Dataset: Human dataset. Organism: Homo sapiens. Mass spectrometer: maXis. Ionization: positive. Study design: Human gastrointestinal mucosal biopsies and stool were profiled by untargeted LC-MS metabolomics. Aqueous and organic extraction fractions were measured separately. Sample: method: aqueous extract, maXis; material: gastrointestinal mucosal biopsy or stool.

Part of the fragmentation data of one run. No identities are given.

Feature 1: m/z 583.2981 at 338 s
#mz	norm. int.
129.1009	100
104.0525	94
245.0942	84
364.1484	54
120.0812	49
217.0819	49
203.1188	40
189.0859	39
346.2057	37
413.1826	36
558.0179	27
218.1126	24
246.0960	22
542.2181	22
106.0469	19
317.1622	19
233.1620	18
105.0544	18
344.1651	18
234.1238	17
242.1860	15
319.1406	15
121.0829	15
278.1199	15
112.0873	14
201.0884	14
261.1620	14
298.1341	14

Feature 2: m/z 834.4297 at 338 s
#mz	norm. int.
129.1016	100
136.0751	92
120.0791	55
159.0905	49
110.0687	36
141.1018	34
143.1140	31
166.0864	30
101.0705	30
258.1023	30
130.0616	29
171.0757	28
227.1028	27
268.1337	26
173.0861	24
711.3699	24
226.1167	23
171.1474	23
169.0972	23
230.1120	23
414.1866	22
223.1521	22
283.1310	22
350.6815	22
604.8268	21
186.1246	21
213.1462	21
201.1253	20

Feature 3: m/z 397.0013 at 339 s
#mz	norm. int.
204.0306	100
220.0264	66
267.9922	25
205.0329	17
206.0268	17
207.0342	14
222.0218	13
247.9376	11
316.9805	11
134.0664	11
133.0644	10
169.0616	10
115.9601	8
269.9595	7
337.2068	7
147.9950	7
314.2590	7
355.9497	7
130.0174	6
205.0724	6
154.9646	6
185.0568	6
269.9901	6
186.0507	6
248.2109	6
133.9634	6
144.9925	6
285.9545	6

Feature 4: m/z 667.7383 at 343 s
#mz	norm. int.
622.0266	100
623.0262	25
624.0466	17
231.0622	10
540.0034	8
495.9998	8
183.1126	7
340.2137	7
120.0771	7
521.2682	7
130.1059	7
438.0491	7
444.9362	7
121.0852	7
146.0934	7
445.2549	7
284.1157	6
519.9802	6
617.2981	6
413.7624	6
417.1129	6
655.3821	6
213.1551	6
286.0993	6
503.2642	6
510.0067	6
110.0575	6
183.1537	6

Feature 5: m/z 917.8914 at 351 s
#mz	norm. int.
129.1015	100
217.1363	79
120.0796	42
172.1148	42
212.1061	34
136.0752	32
245.1300	30
226.1185	30
233.1319	25
227.1027	23
297.1916	22
166.0863	21
325.1869	21
110.0706	19
155.0798	18
101.0690	18
223.1057	17
230.1139	17
618.3055	17
618.8038	15
141.1002	15
584.2853	15
169.1327	14
102.0524	14
244.1259	14
326.1798	13
181.0947	13
129.0645	13

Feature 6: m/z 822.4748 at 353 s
#mz	norm. int.
129.1021	100
136.0742	70
120.0789	58
186.0894	33
216.0951	31
401.1795	31
253.0913	30
137.0775	29
622.0436	29
213.0845	28
169.0986	27
215.1097	27
114.0541	27
270.1491	26
539.2422	26
298.1385	25
235.1161	25
231.1148	25
356.2076	25
695.3970	25
258.1500	24
104.0524	24
156.0752	24
215.1361	24
269.1242	24
764.6761	24
141.0999	23
284.1759	23

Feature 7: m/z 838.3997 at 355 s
#mz	norm. int.
245.0941	100
344.1631	97
129.1003	73
542.2280	57
136.0743	55
413.1855	51
104.0518	49
279.1665	43
120.0790	41
316.1674	35
364.1462	24
155.0838	24
203.1196	24
246.0974	23
560.2369	23
431.1957	22
300.1381	21
186.1213	19
166.0896	19
622.8091	18
143.1158	18
173.1254	18
298.1414	18
259.1126	18
277.1147	18
680.3387	18
229.1204	17
127.0869	17

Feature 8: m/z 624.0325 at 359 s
#mz	norm. int.
622.0286	100
540.0045	12
477.9881	5
475.9917	4
558.0160	4
393.9696	3
455.9861	3
624.0316	2

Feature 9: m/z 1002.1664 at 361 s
#mz	norm. int.
129.1012	100
217.1344	84
159.0922	60
169.0995	47
136.0731	35
212.0993	33
270.1414	31
187.0752	30
141.0980	28
226.1195	26
505.7675	26
371.1973	26
240.1726	25
199.1104	25
201.0833	25
177.0841	24
560.2925	24
706.3959	24
215.1405	23
155.0798	23
428.2252	23
377.1782	23
213.1608	22
173.1278	22
266.1719	22
777.4014	22
172.1160	22
226.1524	21

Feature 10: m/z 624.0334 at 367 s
#mz	norm. int.
622.0292	100
540.0053	14
477.9883	5
558.0140	4
475.9919	4
393.9696	4
624.0323	2
455.9876	2
541.0095	2
415.9729	2

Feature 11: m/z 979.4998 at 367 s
#mz	norm. int.
129.1019	100
159.0912	75
136.0763	59
120.0787	56
318.1828	42
815.3521	40
244.0891	39
173.1277	36
226.1139	34
820.4005	31
130.0608	30
213.1591	30
299.1043	29
217.1319	28
228.1706	26
261.1383	26
787.3509	26
293.0775	26
695.3710	25
275.2238	25
331.1758	25
229.1806	24
313.1489	24
544.7446	24
622.5739	24
229.1203	24
746.9653	24
283.1372	24

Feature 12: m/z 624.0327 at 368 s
#mz	norm. int.
622.0296	100
540.0048	12
477.9867	5
558.0155	4
393.9698	3
455.9872	3
475.9923	3
624.0329	2

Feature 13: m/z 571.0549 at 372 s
#mz	norm. int.
217.1378	100
172.1155	59
129.1009	53
231.0955	52
110.0694	43
301.1304	36
266.1605	30
310.1729	27
197.1279	27
203.1002	25
218.1406	24
429.2212	23
102.0520	22
240.1314	22
228.1225	21
124.1150	20
169.1326	20
136.0746	19
228.1323	19
326.1709	19
152.0571	19
173.1215	19
201.1210	19
213.0884	19
382.1802	19
202.0778	18
258.1435	18
171.1123	18

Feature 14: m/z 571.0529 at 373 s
#mz	norm. int.
110.0700	100
217.1366	99
129.1006	63
266.1577	63
104.0514	44
213.0860	43
187.1046	42
172.1167	40
293.1486	33
203.1006	32
219.1328	31
311.1703	31
143.0651	28
245.1303	28
429.2185	27
243.1327	26
301.1306	23
174.1266	23
248.1547	23
277.0875	23
310.1724	22
185.1292	22
344.1859	22
130.1059	22
133.0845	22
136.0753	22
215.1406	21
168.1093	21

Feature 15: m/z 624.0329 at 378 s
#mz	norm. int.
622.0287	100
540.0045	15
477.9882	5
558.0157	5
393.9702	4
455.9867	3
413.9761	3
475.9930	3
415.9715	2

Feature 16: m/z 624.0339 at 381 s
#mz	norm. int.
622.0292	100
540.0052	13
477.9890	5
558.0141	5
455.9854	3
393.9702	3
475.9923	3
413.9763	2
624.0325	2

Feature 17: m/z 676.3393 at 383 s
#mz	norm. int.
245.0945	100
188.0704	84
205.0971	52
104.0519	36
344.1650	32
120.0808	31
129.1021	28
542.2224	24
364.1500	22
159.0931	21
532.2859	21
110.0698	21
316.1671	19
203.1216	18
189.0777	18
246.0972	17
217.0826	16
146.0596	16
242.1845	14
257.1609	14
431.1906	14
413.1833	13
645.3866	12
298.1363	12
222.1197	11
432.1969	11
346.1443	11
158.0993	11

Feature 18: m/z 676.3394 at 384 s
#mz	norm. int.
245.0949	100
188.0706	83
104.0520	72
205.0960	45
129.1012	44
364.1496	42
344.1635	36
217.0824	33
203.1207	25
242.1851	22
413.1843	20
120.0803	20
532.2861	17
159.0909	15
542.2273	15
276.1356	15
246.0993	15
345.1648	14
316.1661	13
300.1371	13
533.2841	12
146.0595	11
257.1599	10
189.0803	9
187.1051	9
477.2350	8
240.1359	8
328.1968	8

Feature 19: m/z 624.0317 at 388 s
#mz	norm. int.
622.0292	100
540.0052	13
477.9888	6
393.9688	4
475.9919	4
558.0142	3
624.0312	2
455.9873	2
415.9707	2
413.9742	2
289.9424	2

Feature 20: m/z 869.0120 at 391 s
#mz	norm. int.
136.0753	100
129.1011	93
120.0801	66
186.1224	60
159.0913	43
155.0817	42
213.0859	36
216.1036	33
110.0694	33
245.1319	27
167.0791	27
769.7528	27
833.9409	26
142.0636	26
249.1201	26
198.1635	24
130.1059	24
131.0816	23
236.1449	23
185.0968	23
214.0848	23
256.1665	23
169.1323	22
226.1177	22
226.1557	21
312.1627	21
257.1994	21
316.1274	20

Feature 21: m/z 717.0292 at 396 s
#mz	norm. int.
110.0700	100
447.1949	72
266.1217	59
240.0980	55
129.0665	54
258.1067	51
129.1026	51
412.1623	49
120.0788	44
185.0895	40
386.1808	40
285.1308	39
485.2816	39
442.2499	37
557.2798	37
155.0898	36
209.0913	35
368.1719	35
200.1344	35
136.0739	34
187.1424	33
371.1914	33
507.2651	33
419.7350	33
159.0909	32
310.1393	32
227.1019	32
242.1857	30

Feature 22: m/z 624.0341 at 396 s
#mz	norm. int.
622.0290	100
540.0044	13
477.9882	5
558.0157	5
393.9696	4
475.9915	3
624.0323	3
455.9858	3
541.0068	3
413.9774	2
415.9697	2

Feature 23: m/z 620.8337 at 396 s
#mz	norm. int.
540.0049	100
477.9895	38
558.0170	26
393.9713	24
455.9873	21
475.9925	20
413.9759	16
415.9727	13
331.9516	13
541.0070	12
289.9421	11
351.9595	10
457.9841	9
353.9556	7
269.9358	7
411.9789	6
333.9474	5
329.9581	5
373.9629	5
309.9548	5
290.9268	4
168.0004	4
287.9475	4
559.0187	4
274.9302	4
110.0690	4
391.9743	4
125.9902	4

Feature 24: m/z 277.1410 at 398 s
#mz	norm. int.
201.0447	100
173.0523	28
152.9488	13
180.9965	12
101.9524	12
154.0776	12
219.0567	12
205.1004	12
202.0485	11
220.0632	11
170.9592	11
189.1108	11
144.0392	11
165.0436	11
55.9282	10
224.0399	10
231.0652	10
157.1028	10
134.9408	10
117.9926	9
223.1126	9
168.9169	9
218.1084	9
148.9591	9
153.0677	9
183.0370	9
188.9643	9
149.0222	9

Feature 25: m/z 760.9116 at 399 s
#mz	norm. int.
217.1350	100
129.1011	89
203.1028	37
245.1292	34
172.1156	29
120.0810	28
226.1168	25
110.0697	25
136.0754	25
227.1779	24
215.1361	22
201.1194	22
231.0978	22
346.1735	20
166.0590	19
199.1749	19
429.2188	18
186.1225	18
465.2445	18
240.1336	18
173.1293	17
301.1640	17
426.2479	17
572.2821	17
221.0929	17
448.2271	17
153.1095	16
140.0728	16

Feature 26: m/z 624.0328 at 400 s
#mz	norm. int.
622.0291	100
540.0054	12
477.9885	5
558.0170	4
393.9693	4
475.9923	3
455.9863	3
624.0320	3
413.9771	3

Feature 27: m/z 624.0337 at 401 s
#mz	norm. int.
622.0295	100
540.0052	13
477.9883	7
393.9695	4
558.0157	4
475.9927	3
624.0329	3
455.9857	3
413.9752	3
541.0068	2

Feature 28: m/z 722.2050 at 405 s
#mz	norm. int.
129.1018	100
120.0802	79
136.0751	44
159.0893	34
110.0697	26
130.0639	18
249.1235	18
229.1144	18
169.1303	18
199.1793	17
201.1227	17
197.1282	17
217.1351	16
187.1056	16
244.1329	15
173.1295	15
131.0644	14
186.1227	14
371.1675	13
183.1478	13
282.1780	13
270.1426	13
171.0793	13
203.1022	13
212.1015	13
215.1360	13
143.1144	12
226.1562	12

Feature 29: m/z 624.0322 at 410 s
#mz	norm. int.
622.0292	100
540.0048	15
477.9883	7
558.0156	5
455.9865	4
475.9928	4
393.9711	4
413.9757	3
624.0318	3
331.9538	3
415.9730	3
541.0071	2
351.9590	2

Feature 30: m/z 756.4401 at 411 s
#mz	norm. int.
129.1009	100
110.0701	83
120.0795	75
136.0749	35
185.1647	35
159.0892	34
185.0902	30
169.0950	28
187.0706	22
284.1226	20
213.1594	20
166.0607	18
235.1154	17
157.1332	17
314.1783	17
186.1229	17
213.0855	17
228.1316	16
215.1401	16
237.1325	15
102.0562	15
173.0912	15
238.1312	15
121.0869	15
352.1928	15
229.1169	14
467.1950	14
183.1116	14

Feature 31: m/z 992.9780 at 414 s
#mz	norm. int.
262.1048	100
159.0915	79
356.1085	78
391.1453	77
344.1651	76
120.0797	74
245.0913	68
707.3017	44
504.2318	44
373.1338	44
129.1018	40
110.0718	39
542.2283	38
431.1955	37
244.0923	37
243.1334	36
261.1618	36
310.1029	35
148.0611	34
338.1009	33
652.3036	30
651.2960	29
560.2366	29
820.3922	28
505.2359	28
740.8611	27
837.3757	26
316.1675	25

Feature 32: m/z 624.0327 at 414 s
#mz	norm. int.
622.0291	100
540.0056	13
477.9895	4
558.0157	4
624.0326	3
475.9926	3
393.9705	2
455.9872	2

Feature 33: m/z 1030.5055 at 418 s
#mz	norm. int.
159.0907	100
245.0950	79
344.1626	62
475.2867	51
347.2277	50
120.0804	50
104.0522	37
542.2273	32
574.3536	29
147.1124	28
707.3041	27
737.4135	27
244.0914	24
129.1006	23
233.1641	22
246.1812	22
130.0642	22
373.1351	21
458.2614	21
413.1853	19
316.1693	19
866.4584	17
476.2898	16
160.0932	15
431.1936	15
130.0846	15
560.2375	15
258.1094	15

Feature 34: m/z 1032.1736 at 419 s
#mz	norm. int.
159.0915	100
245.0944	76
344.1632	71
120.0798	41
475.2841	40
147.1126	36
347.2270	32
542.2269	32
104.0520	30
707.3067	27
574.3504	27
246.1802	26
476.2876	25
737.4156	23
130.0641	19
233.1638	18
258.1126	18
212.1040	18
413.1845	17
306.1582	17
373.1360	17
667.3332	17
560.2369	17
261.1587	16
246.0983	15
708.3076	14
316.1660	14
345.1643	14

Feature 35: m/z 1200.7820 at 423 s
#mz	norm. int.
244.0907	100
357.1716	47
357.1433	46
246.1095	36
358.1358	36
216.0962	33
120.0807	30
470.2221	28
201.1230	26
235.1080	25
129.1006	25
136.0743	25
571.2750	22
709.3469	22
229.0843	22
187.1434	21
227.1016	21
442.2258	19
553.2597	19
218.1456	18
344.1159	18
488.2090	18
554.2605	18
614.2119	18
581.2728	18
247.1093	17
375.1774	17
101.0690	17

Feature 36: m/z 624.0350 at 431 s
#mz	norm. int.
622.0297	100
540.0055	12
477.9888	5
393.9688	4
558.0173	4
475.9924	4
455.9877	3
624.0323	3
413.9750	3
331.9538	2

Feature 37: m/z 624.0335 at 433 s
#mz	norm. int.
622.0289	100
540.0050	13
477.9882	5
558.0151	4
475.9920	4
393.9706	4
455.9867	2
413.9756	2
624.0318	2

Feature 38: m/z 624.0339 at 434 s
#mz	norm. int.
622.0294	100
540.0050	14
477.9878	5
455.9863	4
558.0164	4
393.9708	4
475.9932	4
413.9752	3
331.9543	2
624.0347	2
415.9725	2

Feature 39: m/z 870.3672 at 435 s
#mz	norm. int.
120.0783	100
136.0732	91
159.0919	45
279.0948	45
157.0966	44
263.1064	42
129.1010	35
216.1372	35
201.1212	34
368.1537	34
209.0944	31
241.1303	31
103.0512	31
187.0711	31
300.1692	31
155.0750	30
240.1406	30
308.0934	30
228.1313	29
344.1397	29
119.0453	29
244.1245	29
233.1650	28
243.1425	27
110.0708	27
453.2347	25
865.4775	25
386.2305	25

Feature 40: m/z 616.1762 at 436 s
#mz	norm. int.
616.1755	100
557.1620	52
558.1647	17
614.1782	7
555.1675	5
559.1669	4
498.1476	4
556.1705	2
499.1535	1
543.1464	1

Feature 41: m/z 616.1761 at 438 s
#mz	norm. int.
616.1759	100
557.1627	41
558.1652	13
614.1806	5
555.1658	3
559.1652	3
498.1484	3
556.1719	1
543.1458	1

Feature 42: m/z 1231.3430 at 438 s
#mz	norm. int.
615.1666	100
616.1707	43
1231.3485	41
617.1769	28
597.1568	24
120.0803	22
571.1753	21
298.1801	18
572.1766	18
488.7881	18
129.0997	17
284.1239	17
614.1708	15
185.0895	14
365.2146	14
546.2550	14
104.0525	14
757.8373	14
263.0996	14
614.6094	13
836.1522	13
940.1790	13
505.3040	13
474.1856	12
527.1664	12
510.7476	12
541.8210	12
185.1355	12

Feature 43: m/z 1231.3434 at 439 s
#mz	norm. int.
615.1674	100
616.1751	76
613.1728	36
571.1696	33
136.0740	32
129.1047	27
229.1175	23
198.1215	22
120.0783	21
138.0540	21
204.0860	20
1231.3412	20
1229.3593	19
187.7956	18
212.1046	18
525.3062	17
656.6958	17
104.0606	16
169.1367	16
199.1160	16
383.2107	16
572.1815	16
653.0537	16
143.1185	16
524.2770	16
326.1330	16
1063.4086	16
189.1300	15

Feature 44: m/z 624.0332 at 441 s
#mz	norm. int.
622.0293	100
540.0056	12
477.9879	6
558.0148	5
624.0327	4
455.9874	3
393.9695	3
475.9929	3
413.9762	2

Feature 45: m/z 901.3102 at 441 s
#mz	norm. int.
616.1754	100
617.1784	37
129.1015	17
120.0783	14
136.0762	10
173.1282	8
185.1284	6
340.1948	5
204.0889	5
618.1840	5
317.1484	5
185.1592	4
801.1263	4
549.2467	4
110.0694	4
183.1521	4
202.1257	4
199.1034	4
213.0824	4
546.2583	4
336.1364	4
371.1512	4
379.2043	4
201.1251	4
159.0903	4
387.1870	4
557.1686	4
614.1803	3

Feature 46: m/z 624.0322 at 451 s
#mz	norm. int.
622.0297	100
540.0056	14
477.9875	6
558.0160	4
475.9933	4
455.9868	4
413.9756	3
393.9687	3
415.9711	3
624.0312	2

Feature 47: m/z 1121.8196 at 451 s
#mz	norm. int.
326.1707	100
183.1476	97
120.0787	72
242.1485	71
136.0763	69
794.4007	69
204.1332	66
315.1299	60
388.2565	56
907.4794	53
908.4899	51
244.0902	50
317.2201	48
129.1020	47
314.1172	47
278.1157	45
631.3431	43
217.0625	42
454.2300	42
428.2074	42
795.4054	40
1020.5731	40
1091.6085	36
211.1457	34
249.1225	33
525.2648	33
632.3415	33
327.1733	33

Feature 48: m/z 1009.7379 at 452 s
#mz	norm. int.
120.0811	100
326.1699	86
136.0747	84
129.1022	54
244.0928	42
183.1484	39
315.1314	36
284.1939	35
217.0643	34
242.1488	33
171.1109	33
204.1357	33
794.4036	31
185.1240	28
525.2663	25
907.4856	25
221.1248	23
258.1111	22
317.2160	22
429.1822	20
137.0771	20
157.1315	20
705.3574	19
526.2608	19
173.0751	19
631.3393	19
355.2349	18
908.5109	18

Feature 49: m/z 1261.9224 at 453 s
#mz	norm. int.
326.1705	100
129.0999	89
794.4017	85
315.1266	75
907.4877	73
795.3992	71
120.0804	62
1021.5679	61
185.1284	59
1020.5700	51
741.3243	50
183.1483	48
314.1156	47
204.1320	45
1091.6089	45
455.2268	45
136.0753	43
454.2303	40
427.1992	39
525.2645	39
631.3387	38
632.3485	37
244.0900	36
1092.6135	35
157.1343	33
313.1874	32
280.1274	31
1204.6948	28

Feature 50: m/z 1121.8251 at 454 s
#mz	norm. int.
326.1721	100
120.0807	98
314.1163	75
794.4083	75
242.1485	73
129.1006	72
136.0750	68
315.1257	67
525.2665	59
631.3364	50
429.1846	46
204.1348	45
183.1496	44
244.0939	43
907.4823	42
454.2308	37
343.1976	32
317.2203	31
286.1221	31
1020.5728	29
227.0695	28
211.1444	28
741.3150	28
557.2308	27
517.2922	27
1091.6035	26
184.1513	26
313.1878	25

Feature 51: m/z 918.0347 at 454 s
#mz	norm. int.
183.1487	100
136.0751	98
129.1008	80
120.0801	71
794.4030	44
315.1275	44
204.1358	40
171.1108	39
454.2265	35
242.1486	34
326.1702	33
234.1211	32
346.1748	32
278.1162	30
317.2188	30
185.1263	30
284.1973	29
229.1177	28
631.3447	27
143.1140	27
348.1953	26
137.0763	25
244.0918	25
327.1667	25
130.1046	24
227.1035	22
357.1765	22
795.4122	22
